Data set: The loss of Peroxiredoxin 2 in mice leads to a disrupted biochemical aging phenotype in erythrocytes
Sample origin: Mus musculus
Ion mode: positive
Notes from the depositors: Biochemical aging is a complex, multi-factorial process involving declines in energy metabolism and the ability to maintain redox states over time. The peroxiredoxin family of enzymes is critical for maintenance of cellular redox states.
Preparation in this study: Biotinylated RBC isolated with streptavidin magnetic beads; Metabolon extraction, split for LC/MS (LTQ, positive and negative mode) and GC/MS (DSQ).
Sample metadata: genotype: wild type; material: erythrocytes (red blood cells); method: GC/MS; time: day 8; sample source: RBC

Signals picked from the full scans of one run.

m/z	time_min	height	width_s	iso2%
86.1	3.89	8.1e6	1	1
69.0	3.89	3.3e6	1	-
183.1	3.89	3.2e6	1	1
126.0	3.89	3.0e6	1	2
85.1	3.89	1.8e6	1	-
78.0	3.89	1.2e6	1	-
169.1	3.89	1.0e6	1	-
70.1	3.89	9.0e5	2	-
54.1	3.89	3.5e5	2	-
281.1	3.91	4.6e5	2	16
75.0	3.96	9.0e5	2	-
156.7	3.96	3.4e5	1	-
129.1	3.96	5.4e5	2	-
74.2	3.96	3.9e5	2	-
157.2	3.96	3.8e5	2	7
72.1	4.04	3.1e6	1	-
126.1	4.04	1.0e6	1	2
86.2	4.04	9.4e5	1	-
58.1	4.04	7.8e5	1	-
56.1	4.04	5.6e5	1	-
262.2	4.09	4.0e6	1	13
151.1	4.09	3.4e6	1	6
266.1	4.09	1.6e6	1	14
221.1	4.09	9.7e5	1	-
158.0	4.09	7.6e5	1	18
133.1	4.09	4.9e5	1	-
168.1	4.09	4.6e5	1	19
173.3	4.09	4.4e5	1	-
224.1	4.09	3.9e5	1	10
132.1	4.09	3.8e5	1	-
71.0	4.09	3.0e5	1	-
73.0	4.09	2.1e7	1	5
147.1	4.09	1.6e7	1	9
174.1	4.09	3.5e6	1	10
77.0	4.09	2.7e6	1	2
100.0	4.09	2.1e6	1	8
146.3	4.09	1.5e6	1	-
131.0	4.09	1.2e6	1	-
145.6	4.09	7.0e5	1	-
59.1	4.09	6.4e5	1	-
150.0	4.09	5.7e5	1	-
86.1	4.09	4.5e5	1	-
117.0	4.09	4.3e5	1	-
135.1	4.09	3.4e5	1	-
58.1	4.09	3.4e5	2	-
144.8	4.09	3.3e5	2	-
115.1	4.09	3.1e5	1	-
76.1	4.09	3.0e5	1	-
72.1	4.09	1.3e6	2	-
207.1	4.16	1.6e6	1	9
86.2	4.22	9.2e5	1	-
206.6	4.31	3.0e5	2	-
207.1	4.32	1.2e6	2	11
174.1	4.34	7.6e5	1	-
130.1	4.34	5.8e5	1	-
73.0	4.37	2.3e7	1	10
147.1	4.37	2.0e7	1	7
117.0	4.37	1.5e7	1	4
191.2	4.37	3.5e6	1	10
190.2	4.37	2.7e6	1	-
66.0	4.37	2.1e6	1	-
72.0	4.37	1.8e6	1	-
59.1	4.37	1.3e6	1	-
133.1	4.37	1.2e6	1	6
131.1	4.37	8.1e5	1	-
219.1	4.37	7.1e5	1	13
88.1	4.37	7.0e5	1	-
115.1	4.37	6.9e5	1	-
58.1	4.37	5.8e5	1	-
55.0	4.37	5.6e5	1	-
145.0	4.37	5.1e5	1	-
66.9	4.37	4.8e5	1	-
71.1	4.37	4.5e5	1	-
101.1	4.37	3.9e5	1	-
52.1	4.37	3.7e5	1	-
87.1	4.37	3.5e5	1	-
189.2	4.37	3.4e5	1	-
116.2	4.37	1.3e6	1	-
145.5	4.37	5.7e5	1	-
221.2	4.43	3.9e5	1	-
73.0	4.47	1.4e7	1	6
147.1	4.47	3.2e6	1	8
103.1	4.47	2.3e6	1	7
192.1	4.47	1.9e6	1	9
77.0	4.47	1.5e6	1	5
188.2	4.47	7.3e5	1	-
272.1	4.47	5.9e5	1	13
100.0	4.47	4.7e5	1	-
56.1	4.47	4.1e5	2	-
242.1	4.47	3.9e5	1	14
59.1	4.47	3.0e5	2	-
191.1	4.48	3.4e5	2	-
146.0	4.48	3.1e5	2	-
72.0	4.48	8.4e5	2	-
70.1	4.66	3.5e5	1	-
143.1	4.70	2.5e6	1	-
188.2	4.70	5.7e5	1	-
70.1	4.70	4.5e5	2	-
126.1	4.74	7.7e5	2	-
51.1	4.74	3.8e5	2	-
195.3	4.75	6.5e5	1	-
84.1	4.75	9.6e6	2	-
76.0	4.75	3.1e6	2	-
50.4	4.75	1.0e6	2	-
145.1	4.75	5.4e5	2	-
112.2	4.75	4.9e5	2	-
194.2	4.75	4.2e5	2	-
148.1	4.75	3.6e5	2	-
142.1	4.75	3.2e5	3	-
73.0	4.76	1.7e8	1	5
85.0	4.76	5.7e7	2	-
77.0	4.76	5.3e7	2	4
198.1	4.76	5.1e7	2	5
58.1	4.76	3.4e7	2	-
56.1	4.76	3.0e7	2	-
72.1	4.76	2.9e7	2	-
57.1	4.76	2.0e7	2	-
70.1	4.76	2.0e7	2	-
127.0	4.76	1.5e7	1	5
120.1	4.76	9.1e6	2	7
130.1	4.76	8.2e6	2	5
69.0	4.76	7.8e6	2	-
71.1	4.76	7.6e6	2	-
170.0	4.76	6.1e6	2	4
255.2	4.76	5.3e6	2	5
59.1	4.76	5.0e6	2	-
113.1	4.76	4.1e6	2	9
197.3	4.76	3.9e6	1	-
55.1	4.76	3.9e6	2	-
54.1	4.76	3.4e6	2	-
119.5	4.76	2.8e6	2	-
196.8	4.76	2.7e6	2	-
63.0	4.76	2.7e6	2	-
143.0	4.76	2.7e6	2	-
83.1	4.76	2.6e6	1	-
99.1	4.76	2.3e6	2	-
270.2	4.76	1.8e6	2	-
100.1	4.76	1.7e6	2	-
149.1	4.76	1.6e6	1	7
107.0	4.76	1.4e6	2	-
81.0	4.76	1.1e6	2	-
97.1	4.76	1.1e6	1	-
104.0	4.76	9.6e5	2	-
61.1	4.76	9.0e5	1	-
194.8	4.76	8.0e5	1	-
269.2	4.76	7.2e5	2	-
53.1	4.76	6.8e5	2	-
254.2	4.76	6.2e5	1	-
98.2	4.76	6.1e5	1	-
62.1	4.76	5.8e5	2	-
169.0	4.76	5.4e5	2	-
96.1	4.76	5.4e5	2	-
144.1	4.76	5.4e5	2	-
90.0	4.76	5.3e5	2	-
64.1	4.76	5.3e5	1	-
111.0	4.76	5.2e5	2	-
145.2	4.76	5.1e5	1	-
118.8	4.76	4.5e5	2	-
118.0	4.76	4.2e5	1	-
185.1	4.76	3.8e5	2	-
91.1	4.76	3.5e5	2	-
109.1	4.76	3.5e5	1	-
105.1	4.76	3.4e5	2	-
108.0	4.76	3.4e5	2	-
134.1	4.76	3.3e5	2	-
66.0	4.76	3.2e5	2	-
102.1	4.76	3.2e5	2	-
67.0	4.76	3.1e5	2	-
210.1	4.76	3.0e5	2	11
192.2	4.76	3.0e5	3	-
110.0	4.76	3.0e5	1	-
86.1	4.76	2.4e8	2	-
196.0	4.76	1.9e6	2	-
68.1	4.76	1.2e6	1	-
60.1	4.76	8.1e5	1	-
135.0	4.76	6.8e5	2	-
82.1	4.76	6.6e5	2	-
125.2	4.76	6.2e5	1	-
241.2	4.76	5.9e5	2	6
106.1	4.76	4.3e5	2	-
52.1	4.76	3.3e5	2	-
89.1	4.76	3.0e5	2	-
116.1	4.77	3.6e6	2	-
147.1	4.77	1.1e6	2	-
170.2	4.79	5.2e5	1	5
70.0	4.86	3.1e5	1	-
75.0	4.87	1.0e6	1	-
55.1	4.87	8.2e5	1	-
67.1	4.87	8.2e5	1	-
82.1	4.87	6.3e5	1	-
81.1	4.87	5.1e5	1	-
59.1	4.87	3.5e5	2	-
188.3	4.89	3.3e5	1	-
73.0	4.90	2.5e6	2	-
143.1	4.90	2.3e6	1	4
70.1	4.90	6.3e5	1	-
72.1	4.90	4.8e5	2	-
194.2	4.90	3.9e5	1	-
195.1	4.91	3.3e6	1	1
167.1	4.91	8.5e5	1	-
56.1	4.91	5.9e5	1	-
69.1	4.91	4.2e5	2	-
102.1	4.93	1.4e6	1	-
147.1	4.93	1.1e6	2	-
72.2	5.00	3.2e5	4	-
73.0	5.02	2.2e6	3	-
188.2	5.02	4.1e5	1	-
130.2	5.03	4.2e5	1	-
267.1	5.04	3.0e5	1	21
72.5	5.09	7.0e5	3	-
158.2	5.09	4.5e5	1	10
100.1	5.09	4.3e5	1	-
86.1	5.11	1.6e6	1	1
191.2	5.14	3.5e5	1	-
56.1	5.18	3.1e5	1	-
91.1	5.33	2.7e6	1	-
92.1	5.33	2.1e6	1	1
148.1	5.33	9.9e5	1	5
65.1	5.33	3.3e5	1	-
77.1	5.33	4.2e5	2	-
146.7	5.42	4.3e5	2	-
206.6	5.42	3.1e5	1	-
73.0	5.43	6.1e6	1	9
221.1	5.43	2.4e6	1	15
248.1	5.43	1.0e6	1	12
336.1	5.43	7.5e5	1	15
225.1	5.43	7.0e5	1	-
151.1	5.43	6.0e5	1	-
220.5	5.43	4.5e5	1	-
72.1	5.44	3.5e5	2	-
126.2	5.46	4.6e5	2	14
58.2	5.47	3.5e5	1	-
73.0	5.57	6.7e6	1	-
221.1	5.57	3.7e6	1	15
225.1	5.57	2.2e6	1	9
248.1	5.57	1.3e6	1	-
207.1	5.57	1.0e6	2	24
77.1	5.57	6.5e5	2	7
224.1	5.57	5.0e5	1	-
205.2	5.57	4.6e5	1	-
249.1	5.57	4.1e5	1	-
100.0	5.57	4.1e5	1	-
336.2	5.57	3.0e5	1	17
219.7	5.57	3.0e5	1	-
72.1	5.58	4.5e5	1	-
73.0	5.63	8.9e6	1	5
198.1	5.63	3.7e6	1	5
77.1	5.63	9.0e5	2	-
56.1	5.63	4.9e5	1	-
197.2	5.63	3.0e5	1	-
72.1	5.64	7.0e5	2	-
192.1	5.64	4.9e5	2	-
151.0	5.64	6.7e5	2	-
174.1	5.64	5.3e5	1	10
103.1	5.64	4.8e5	1	8
147.1	5.65	2.1e6	1	10
151.1	5.65	3.5e5	1	-
281.1	5.65	3.6e5	2	-
100.3	5.71	4.1e5	1	5
211.1	5.80	7.0e5	1	-
174.2	5.83	4.6e6	1	6
73.0	5.83	3.8e6	1	-
173.6	5.83	6.0e5	2	-
75.1	5.83	5.1e5	2	-
74.1	5.83	4.9e5	1	-
253.2	5.83	4.2e5	1	-
98.1	5.96	1.3e6	2	-
210.1	5.96	5.4e5	2	-
69.0	5.96	3.4e5	2	-
84.2	5.96	3.4e5	1	-
147.1	5.97	3.4e6	1	7
189.2	5.97	1.7e6	1	13
73.0	5.97	1.3e6	2	-
171.2	5.97	6.0e5	2	-
146.2	5.97	4.5e5	2	-
74.0	5.98	4.2e5	2	-
188.5	5.98	3.4e5	1	-
100.2	6.13	9.7e5	1	3
170.2	6.15	5.6e5	1	-
298.0	6.20	5.9e6	2	-
206.2	6.20	9.2e5	1	-
312.5	6.20	5.9e5	2	-
190.1	6.20	5.8e5	1	-
281.8	6.20	4.0e5	1	-
299.1	6.20	1.0e8	1	11
73.0	6.20	3.8e7	1	7
314.1	6.20	1.2e7	1	11
133.0	6.20	6.7e6	1	30
207.1	6.20	5.7e6	1	16
211.0	6.20	5.4e6	1	8
283.1	6.20	5.4e6	1	15
147.1	6.20	4.2e6	1	9
297.2	6.20	4.0e6	2	-
193.1	6.20	4.0e6	1	22
191.1	6.20	3.6e6	1	-
91.1	6.20	3.2e6	1	-
92.1	6.20	2.5e6	1	2
225.1	6.20	2.4e6	1	29
296.3	6.20	2.0e6	2	-
71.9	6.20	1.7e6	2	-
131.0	6.20	1.6e6	1	-
313.0	6.20	1.4e6	1	-
189.1	6.20	1.3e6	1	-
59.1	6.20	1.3e6	1	-
115.0	6.20	1.2e6	1	-
205.1	6.20	1.1e6	2	-
77.0	6.20	1.1e6	2	-
192.2	6.20	1.0e6	2	-
181.0	6.20	9.9e5	1	-
295.2	6.20	9.7e5	1	-
119.1	6.20	9.6e5	1	-
162.2	6.20	8.8e5	1	-
282.4	6.20	8.1e5	2	-
121.0	6.20	7.8e5	1	-
117.0	6.20	7.7e5	1	-
132.1	6.20	7.5e5	2	-
303.1	6.20	7.2e5	1	6
71.1	6.20	7.2e5	2	-
103.0	6.20	7.0e5	1	-
137.0	6.20	6.9e5	1	14
105.0	6.20	6.5e5	1	-
151.0	6.20	6.0e5	1	-
294.4	6.20	5.4e5	1	-
210.2	6.20	5.0e5	2	-
269.1	6.20	5.0e5	1	17
221.2	6.20	5.0e5	2	-
165.0	6.20	4.9e5	1	-
177.0	6.20	4.6e5	1	-
293.4	6.20	4.5e5	1	-
179.1	6.20	4.2e5	1	-
312.0	6.20	4.1e5	2	-
146.6	6.20	3.9e5	2	-
58.1	6.20	3.9e5	2	-
90.1	6.20	3.8e5	1	-
57.1	6.20	3.7e5	2	-
145.9	6.20	3.6e5	1	-
183.0	6.20	3.6e5	2	13
167.0	6.20	3.5e5	1	-
65.1	6.20	3.5e5	1	-
281.1	6.20	3.5e5	1	-
61.1	6.20	3.3e5	2	-
78.1	6.20	3.1e5	1	-
104.1	6.20	3.0e5	1	-
311.1	6.20	3.0e5	1	-
295.9	6.21	7.6e5	2	-
131.9	6.21	4.4e5	2	-
127.1	6.22	1.1e6	2	-
70.1	6.22	5.3e5	3	-
69.1	6.22	3.9e5	2	-
170.2	6.24	3.4e5	1	19
72.1	6.41	3.3e5	1	-
73.0	6.42	2.5e6	1	-
142.1	6.44	1.3e6	1	8
224.1	6.46	1.1e6	1	2
96.1	6.46	4.1e5	1	-
111.2	6.46	3.3e5	1	-
112.1	6.46	2.5e6	1	2
56.1	6.46	1.2e6	1	-
98.1	6.46	1.0e6	1	-
69.0	6.46	5.3e5	1	-
68.1	6.46	4.4e5	1	-
82.1	6.46	3.6e5	1	-
70.1	6.46	3.4e5	1	-
84.1	6.46	3.2e5	1	-
282.2	6.54	2.4e6	1	5
267.2	6.54	1.2e6	1	7
198.1	6.54	3.7e5	1	-
73.1	6.55	4.5e6	1	7
125.1	6.55	1.3e6	1	13
213.2	6.55	1.2e6	1	8
56.1	6.55	1.0e6	1	-
97.1	6.55	9.0e5	1	-
77.0	6.55	7.4e5	1	-
69.0	6.55	7.3e5	1	-
72.1	6.55	6.4e5	1	-
98.1	6.55	5.4e5	1	-
68.1	6.55	5.0e5	1	-
140.2	6.55	4.4e5	1	-
146.6	6.55	3.9e5	2	-
177.1	6.55	3.6e5	1	-
96.1	6.55	3.4e5	1	-
111.1	6.55	3.2e5	1	-
253.2	6.55	3.2e5	1	-
70.1	6.55	3.1e5	1	-
104.1	6.55	3.1e5	1	-
147.0	6.55	1.1e6	2	11
206.7	6.59	3.3e5	2	-
98.1	6.66	5.8e5	1	-
207.1	6.76	2.2e6	2	-
73.0	6.76	3.5e6	2	9
206.3	6.76	3.3e5	1	-
208.1	6.78	4.7e5	2	-
295.2	6.78	3.6e5	2	-
299.1	6.78	3.5e5	1	13
72.1	6.78	3.7e5	2	-
122.1	6.79	5.8e5	2	-
73.0	6.92	2.3e6	1	18
204.2	6.92	1.6e6	1	15
218.2	6.92	1.0e6	1	11
241.2	6.92	1.1e6	1	8
